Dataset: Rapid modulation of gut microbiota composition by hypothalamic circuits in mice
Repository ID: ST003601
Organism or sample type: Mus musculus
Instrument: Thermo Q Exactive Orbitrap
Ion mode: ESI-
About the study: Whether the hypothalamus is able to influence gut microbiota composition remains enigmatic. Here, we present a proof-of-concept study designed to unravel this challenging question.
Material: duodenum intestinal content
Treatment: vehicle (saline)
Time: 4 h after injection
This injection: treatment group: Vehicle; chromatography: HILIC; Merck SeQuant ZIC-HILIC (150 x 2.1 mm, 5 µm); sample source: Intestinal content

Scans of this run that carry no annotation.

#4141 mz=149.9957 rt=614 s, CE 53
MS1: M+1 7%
mz: 91.992 106.005 116.777 75.945 69.378
norm. int.: 100.0 92.2 76.4 65.1 61.1

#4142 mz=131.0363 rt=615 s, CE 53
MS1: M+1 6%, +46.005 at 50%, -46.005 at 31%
mz: 125.665 65.611 62.183 129.280 52.496 71.373 59.041 117.771 54.453 56.520 58.768
norm. int.: 100.0 95.3 92.6 90.1 89.9 88.5 86.8 83.9 77.5 76.8 70.0

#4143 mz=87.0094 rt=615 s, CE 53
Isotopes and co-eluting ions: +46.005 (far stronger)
mz: 87.010 61.244 68.605 58.988 55.836
norm. int.: 100.0 39.6 36.3 27.8 25.7

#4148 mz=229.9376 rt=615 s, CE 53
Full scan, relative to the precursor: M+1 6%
mz: 68.996 97.932 69.999 91.993 112.987 113.990 114.936 55.050 150.103 68.883
norm. int.: 100.0 41.8 29.8 19.6 18.4 12.8 12.1 9.4 9.4 9.2

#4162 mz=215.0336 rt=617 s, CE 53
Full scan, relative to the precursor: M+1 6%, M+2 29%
mz: 127.246 106.273 162.002 94.457 86.715 76.282 97.868
norm. int.: 100.0 94.1 88.2 85.6 80.7 79.0 75.8

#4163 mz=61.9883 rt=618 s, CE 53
mz: 61.988
norm. int.: 100.0

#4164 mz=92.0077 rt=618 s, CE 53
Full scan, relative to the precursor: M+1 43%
mz: 70.166 50.602 71.945 54.133 50.962
norm. int.: 100.0 97.3 95.9 90.5 85.1

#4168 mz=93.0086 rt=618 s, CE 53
mz: 93.011 53.909
norm. int.: 100.0 58.0

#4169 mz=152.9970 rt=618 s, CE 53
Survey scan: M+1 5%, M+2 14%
mz: 78.959 152.997
norm. int.: 100.0 15.6

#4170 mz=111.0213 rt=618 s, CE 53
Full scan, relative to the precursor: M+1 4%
mz: 111.022 91.991 67.030 107.876
norm. int.: 100.0 11.3 8.5 6.1

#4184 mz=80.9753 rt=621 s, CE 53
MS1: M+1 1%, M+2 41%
mz: 64.868 51.043 59.003 68.563 63.442
norm. int.: 100.0 98.4 98.2 97.5 87.3

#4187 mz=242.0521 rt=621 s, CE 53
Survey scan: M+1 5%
mz: 61.988
norm. int.: 100.0

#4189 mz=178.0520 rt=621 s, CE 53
mz: 136.293 53.640 81.844 156.193 128.843 125.325
norm. int.: 100.0 93.8 87.0 86.5 83.2 82.0

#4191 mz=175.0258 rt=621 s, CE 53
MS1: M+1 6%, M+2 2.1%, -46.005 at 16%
mz: 91.993 75.761 51.495 64.435
norm. int.: 100.0 83.1 76.4 72.9

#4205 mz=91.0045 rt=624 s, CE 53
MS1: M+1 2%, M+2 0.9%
mz: 62.174 53.660 58.723 76.953 55.479
norm. int.: 100.0 99.7 95.8 94.4 92.2

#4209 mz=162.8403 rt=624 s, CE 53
mz: 162.841 91.989 140.872 161.337 115.303 63.811 114.480 105.816 58.433
norm. int.: 100.0 2.5 2.3 2.2 2.1 1.9 1.9 1.8 1.5

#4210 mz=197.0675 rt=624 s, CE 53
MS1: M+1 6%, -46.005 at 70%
mz: 151.063 91.989 91.994 78.995 96.881 89.025
norm. int.: 100.0 73.3 69.1 63.1 53.9 51.7

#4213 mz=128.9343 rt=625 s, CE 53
mz: 84.944 85.030 95.864 91.993 103.115 65.047
norm. int.: 100.0 29.1 25.9 25.4 24.6 21.3

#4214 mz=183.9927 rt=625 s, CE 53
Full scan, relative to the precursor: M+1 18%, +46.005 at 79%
mz: 68.996 69.999 91.993 93.914
norm. int.: 100.0 38.4 14.8 13.5

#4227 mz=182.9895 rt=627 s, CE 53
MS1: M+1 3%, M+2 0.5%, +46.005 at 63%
mz: 68.996 112.987
norm. int.: 100.0 24.4

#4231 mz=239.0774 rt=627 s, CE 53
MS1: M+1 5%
mz: 136.776 77.248 134.274 121.345 59.884 61.450
norm. int.: 100.0 93.1 83.8 82.9 81.8 69.0

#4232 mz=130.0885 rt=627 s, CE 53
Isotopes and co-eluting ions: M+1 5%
mz: 130.089 61.988 114.862 78.921 79.037 118.087
norm. int.: 100.0 27.3 23.4 21.4 21.3 21.3

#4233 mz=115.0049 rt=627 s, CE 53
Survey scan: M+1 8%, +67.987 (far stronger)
mz: 91.992 76.165 67.218 71.014 62.152 61.821 81.514 50.295 53.301
norm. int.: 100.0 86.2 86.1 81.7 80.5 78.3 70.6 68.8 62.9

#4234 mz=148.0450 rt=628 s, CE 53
mz: 83.752 89.780 64.527 73.859 55.220 55.441
norm. int.: 100.0 98.1 82.5 80.7 78.7 72.9

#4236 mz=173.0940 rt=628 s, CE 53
mz: 154.948 91.991 76.971 164.142 71.014 123.089 78.994
norm. int.: 100.0 46.1 40.4 28.7 26.8 24.3 22.2

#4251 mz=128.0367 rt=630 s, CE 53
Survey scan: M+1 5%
mz: 128.037 86.717 75.683 101.931 64.147 53.272
norm. int.: 100.0 3.3 3.0 2.7 2.5 2.2

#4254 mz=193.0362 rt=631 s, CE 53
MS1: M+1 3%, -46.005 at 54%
mz: 91.992 65.052 165.095 175.043 133.169 63.030
norm. int.: 100.0 80.5 79.3 77.7 74.9 69.3

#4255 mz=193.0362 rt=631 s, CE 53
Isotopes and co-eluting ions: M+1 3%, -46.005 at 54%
mz: 59.014 91.994 71.014 78.901 58.088
norm. int.: 100.0 56.1 50.0 42.1 35.3

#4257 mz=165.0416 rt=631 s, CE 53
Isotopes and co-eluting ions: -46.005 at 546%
mz: 61.454 67.626 61.761
norm. int.: 100.0 94.0 83.0

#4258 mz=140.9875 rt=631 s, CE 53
mz: 80.966 91.991 114.080 97.043 101.101
norm. int.: 100.0 25.0 17.1 17.0 16.3

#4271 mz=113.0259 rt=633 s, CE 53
mz: 68.996 85.030
norm. int.: 100.0 10.8

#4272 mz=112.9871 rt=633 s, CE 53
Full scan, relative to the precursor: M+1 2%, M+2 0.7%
mz: 68.996 85.030
norm. int.: 100.0 8.8

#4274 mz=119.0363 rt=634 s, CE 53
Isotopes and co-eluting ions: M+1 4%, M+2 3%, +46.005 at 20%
mz: 59.014 71.014 116.534 64.567 84.180 72.235 66.735
norm. int.: 100.0 22.1 8.2 7.5 7.1 7.0 7.0

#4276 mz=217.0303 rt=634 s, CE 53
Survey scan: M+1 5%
mz: 91.993 91.988 59.014 199.252 71.907
norm. int.: 100.0 78.4 54.2 48.6 47.9

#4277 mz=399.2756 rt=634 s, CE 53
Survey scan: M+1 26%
mz: 363.317 94.104 91.991 173.143 83.943
norm. int.: 100.0 89.6 85.2 80.2 77.6

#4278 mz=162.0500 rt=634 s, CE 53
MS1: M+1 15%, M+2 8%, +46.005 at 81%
mz: 91.991 111.829 64.885 69.236 89.778 84.365 63.230 53.610
norm. int.: 100.0 73.5 65.6 65.5 63.5 61.2 59.2 52.6

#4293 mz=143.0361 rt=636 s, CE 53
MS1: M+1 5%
mz: 71.014 85.030 91.991 103.376 86.404 88.416 66.448
norm. int.: 100.0 85.4 66.7 60.4 46.9 44.7 42.6

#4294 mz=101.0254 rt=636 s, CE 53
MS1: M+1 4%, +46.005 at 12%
mz: 73.030 91.991 64.749 52.485 52.192
norm. int.: 100.0 73.8 56.8 54.1 51.9

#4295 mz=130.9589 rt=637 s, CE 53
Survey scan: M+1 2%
mz: 91.991 94.597 109.753 78.868 102.756 67.247
norm. int.: 100.0 62.2 57.0 56.2 56.2 54.8

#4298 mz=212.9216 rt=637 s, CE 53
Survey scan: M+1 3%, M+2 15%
mz: 91.989 128.961 175.342 193.301 119.346 90.589 82.801 60.322 61.283 107.014
norm. int.: 100.0 65.9 50.4 48.4 44.5 43.2 42.6 40.0 36.2 36.1

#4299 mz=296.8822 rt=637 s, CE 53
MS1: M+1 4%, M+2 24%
mz: 253.406 123.793 71.086 84.570 114.449 291.853 131.511 165.811 56.435 50.225
norm. int.: 100.0 96.7 85.4 80.8 80.3 77.5 76.9 75.2 70.2 60.0

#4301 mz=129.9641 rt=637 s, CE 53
mz: 91.992 65.109 81.523
norm. int.: 100.0 90.9 89.0

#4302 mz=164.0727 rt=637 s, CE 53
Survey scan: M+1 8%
mz: 91.991 77.717 63.130 125.811 68.736
norm. int.: 100.0 89.4 71.7 69.2 64.9

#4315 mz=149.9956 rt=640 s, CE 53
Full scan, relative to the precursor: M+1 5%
mz: 149.996 89.549
norm. int.: 100.0 76.7

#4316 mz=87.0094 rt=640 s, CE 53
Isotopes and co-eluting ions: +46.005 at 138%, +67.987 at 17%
mz: 87.010 56.310 51.363 58.566 63.580 51.131 50.972 52.143 52.022
norm. int.: 100.0 29.6 26.2 25.6 25.5 25.0 23.7 23.4 22.5

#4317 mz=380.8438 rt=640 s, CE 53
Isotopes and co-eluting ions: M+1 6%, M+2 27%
mz: 128.961 91.990 306.964 252.165 56.013 63.952
norm. int.: 100.0 38.6 20.6 19.2 17.2 16.1

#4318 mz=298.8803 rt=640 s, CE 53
mz: 91.992 188.221 156.750 194.775 68.569 201.347
norm. int.: 100.0 26.4 25.5 23.9 21.8 21.3

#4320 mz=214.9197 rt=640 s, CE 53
mz: 91.990 87.654 168.838 91.995 190.461 81.581
norm. int.: 100.0 38.9 36.8 36.3 34.6 32.1

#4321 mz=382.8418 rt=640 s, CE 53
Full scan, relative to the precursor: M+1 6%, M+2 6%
mz: 265.097 252.009 314.161 94.891 66.071 139.941
norm. int.: 100.0 91.5 90.1 89.5 83.3 80.9

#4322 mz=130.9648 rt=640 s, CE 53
mz: 91.993 79.635 85.971 64.792
norm. int.: 100.0 67.8 62.4 61.1

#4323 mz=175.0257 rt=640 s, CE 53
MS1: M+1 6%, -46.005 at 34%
mz: 87.009 91.991 59.014 96.930
norm. int.: 100.0 28.7 27.8 15.1

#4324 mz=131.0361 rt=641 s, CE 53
mz: 103.751 84.251 67.368 93.458 68.290 58.237 57.835 52.630 50.497
norm. int.: 100.0 90.9 87.2 84.5 81.1 80.9 75.0 69.3 67.5

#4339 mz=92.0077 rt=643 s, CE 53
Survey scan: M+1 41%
mz: 79.813 78.425
norm. int.: 100.0 88.9

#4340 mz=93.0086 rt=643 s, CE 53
mz: 65.643 71.403 61.973 64.882 61.574 52.164
norm. int.: 100.0 82.4 81.8 75.9 74.5 71.8

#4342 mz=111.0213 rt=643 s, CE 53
mz: 111.021 91.991 89.961 68.025 91.975
norm. int.: 100.0 89.7 16.7 16.4 15.9

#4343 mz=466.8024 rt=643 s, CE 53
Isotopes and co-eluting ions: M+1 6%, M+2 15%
mz: 91.993 128.961 119.989 178.018
norm. int.: 100.0 48.6 24.6 24.0

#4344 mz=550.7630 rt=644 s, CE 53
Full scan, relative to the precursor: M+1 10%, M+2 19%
mz: 91.994 128.962 91.988 103.021 54.052
norm. int.: 100.0 72.5 68.3 26.6 26.5

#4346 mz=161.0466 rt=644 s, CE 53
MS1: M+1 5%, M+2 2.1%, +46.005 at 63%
mz: 91.989 77.071 57.073 59.072
norm. int.: 100.0 91.4 78.2 71.0

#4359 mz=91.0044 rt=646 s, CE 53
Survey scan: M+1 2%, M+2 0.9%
mz: 73.899 66.593 58.655
norm. int.: 100.0 94.8 88.8

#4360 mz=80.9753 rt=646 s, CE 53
mz: 61.946 67.793 64.315
norm. int.: 100.0 97.9 96.7

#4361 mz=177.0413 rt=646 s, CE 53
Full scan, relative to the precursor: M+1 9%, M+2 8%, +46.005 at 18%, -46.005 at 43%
mz: 91.992 120.858 86.901 64.960
norm. int.: 100.0 39.2 36.1 33.4

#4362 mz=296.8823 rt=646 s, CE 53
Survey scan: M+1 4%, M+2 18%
mz: 91.990 194.681 235.140 255.612 72.722 55.588 57.660 68.885 58.158
norm. int.: 100.0 87.9 84.4 84.1 80.5 66.5 66.3 66.2 60.3

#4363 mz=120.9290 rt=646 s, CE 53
mz: 72.639 64.107 61.209 63.708 66.500 58.765 66.147 62.811
norm. int.: 100.0 92.2 87.8 84.6 83.3 81.8 81.2 80.1

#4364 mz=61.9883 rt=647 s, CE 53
mz: 61.988
norm. int.: 100.0

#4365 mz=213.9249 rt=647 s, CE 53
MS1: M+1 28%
mz: 185.793 101.563 109.514 204.930 66.769 143.718 89.349 54.671 58.565 63.623
norm. int.: 100.0 88.0 84.6 80.3 80.1 79.4 79.3 77.1 71.6 69.4

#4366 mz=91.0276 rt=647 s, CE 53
mz: 76.995 70.056 75.995 50.979 78.993 57.935 64.051 64.065 67.982 87.907 58.016 56.031 61.989 60.080
norm. int.: 100.0 94.4 94.4 89.6 85.9 85.5 85.2 84.8 83.7 83.1 81.5 77.1 73.8 73.8

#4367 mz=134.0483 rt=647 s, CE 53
mz: 134.049 91.993 107.038 92.026 86.075 86.023 66.017
norm. int.: 100.0 76.9 34.7 24.4 13.6 12.2 10.3

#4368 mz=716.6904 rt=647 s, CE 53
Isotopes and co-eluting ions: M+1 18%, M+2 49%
mz: 91.991 128.961 700.733 545.902 183.178 325.049 97.957 83.017 53.932
norm. int.: 100.0 23.7 21.2 18.5 16.6 16.6 15.8 15.5 12.3

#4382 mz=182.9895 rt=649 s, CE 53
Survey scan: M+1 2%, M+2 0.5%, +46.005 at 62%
mz: 68.996 112.987
norm. int.: 100.0 23.0

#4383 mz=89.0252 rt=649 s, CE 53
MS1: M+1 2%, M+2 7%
mz: 89.025 71.014 68.633 84.383 53.521 65.897
norm. int.: 100.0 2.8 2.2 2.1 2.1 2.0

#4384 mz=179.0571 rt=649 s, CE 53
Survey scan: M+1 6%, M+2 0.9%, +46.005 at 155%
mz: 59.014 91.989 91.994 71.014 117.114 80.061
norm. int.: 100.0 97.6 97.5 92.2 89.8 75.5

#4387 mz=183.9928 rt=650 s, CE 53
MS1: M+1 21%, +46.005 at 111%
mz: 68.996 69.999 113.990 177.214
norm. int.: 100.0 45.0 17.6 12.5

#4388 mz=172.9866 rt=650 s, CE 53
mz: 89.025 137.846 72.036 91.994 88.910
norm. int.: 100.0 38.2 37.3 35.6 34.7

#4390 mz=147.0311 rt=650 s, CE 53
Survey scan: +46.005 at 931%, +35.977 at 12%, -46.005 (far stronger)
mz: 91.992 69.605 76.325 76.105 102.172 63.648 65.293
norm. int.: 100.0 65.9 63.2 63.2 61.5 56.8 56.0

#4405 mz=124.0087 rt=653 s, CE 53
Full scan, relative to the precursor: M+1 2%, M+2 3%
mz: 79.958 124.009
norm. int.: 100.0 36.2

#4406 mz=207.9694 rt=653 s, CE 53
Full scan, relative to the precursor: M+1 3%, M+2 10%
mz: 79.958 124.009
norm. int.: 100.0 35.0

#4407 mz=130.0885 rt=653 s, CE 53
mz: 130.089 60.930 53.633 56.532
norm. int.: 100.0 26.4 26.4 24.8

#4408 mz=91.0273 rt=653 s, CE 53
mz: 72.761 59.759 59.025 56.506
norm. int.: 100.0 97.2 96.3 92.1

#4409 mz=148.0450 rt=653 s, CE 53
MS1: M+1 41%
mz: 136.723 57.599 134.735 114.923 84.280 124.499 62.325 85.091 64.750 84.504 50.159 66.355 64.470 54.067
norm. int.: 100.0 99.8 96.1 93.9 85.7 84.5 84.3 80.7 79.2 77.0 76.8 72.8 72.4 66.3

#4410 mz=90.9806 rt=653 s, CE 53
mz: 59.009 83.614 52.405
norm. int.: 100.0 94.7 89.6

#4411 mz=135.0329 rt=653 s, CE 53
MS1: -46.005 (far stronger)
mz: 92.026 135.033 65.015 89.025 86.896 66.916 63.051
norm. int.: 100.0 57.6 52.2 35.4 17.6 14.8 14.7

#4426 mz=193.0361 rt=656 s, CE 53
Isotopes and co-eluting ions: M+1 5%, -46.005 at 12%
mz: 76.521 58.385 91.989 117.338 111.226 106.367 90.890 97.604 73.981
norm. int.: 100.0 94.8 94.5 93.6 90.7 87.1 87.0 84.8 76.7

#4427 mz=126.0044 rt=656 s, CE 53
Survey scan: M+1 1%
mz: 81.954 126.005 81.961
norm. int.: 100.0 36.2 14.9

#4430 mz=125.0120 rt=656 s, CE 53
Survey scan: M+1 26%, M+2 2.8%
mz: 79.958 80.957 125.013 80.962
norm. int.: 100.0 29.3 25.9 4.7

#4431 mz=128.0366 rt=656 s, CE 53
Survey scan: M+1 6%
mz: 128.037 83.958 91.989 91.994 83.953 66.004 97.898
norm. int.: 100.0 21.0 17.8 16.7 16.1 11.0 9.3

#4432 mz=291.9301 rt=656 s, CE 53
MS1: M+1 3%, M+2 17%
mz: 79.958 124.009
norm. int.: 100.0 38.9

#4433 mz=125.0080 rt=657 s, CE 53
mz: 79.958 80.957 80.962
norm. int.: 100.0 31.5 4.2

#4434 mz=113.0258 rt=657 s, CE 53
mz: 68.996 85.030
norm. int.: 100.0 5.4

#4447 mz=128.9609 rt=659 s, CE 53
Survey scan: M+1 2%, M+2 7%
mz: 91.991 70.014 86.936 59.941
norm. int.: 100.0 55.0 50.7 50.3

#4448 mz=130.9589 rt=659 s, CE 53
mz: 91.989 98.105 77.018 58.984
norm. int.: 100.0 38.1 30.7 30.3

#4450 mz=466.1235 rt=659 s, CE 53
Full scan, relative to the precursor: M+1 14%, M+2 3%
mz: 79.958 124.009
norm. int.: 100.0 34.5
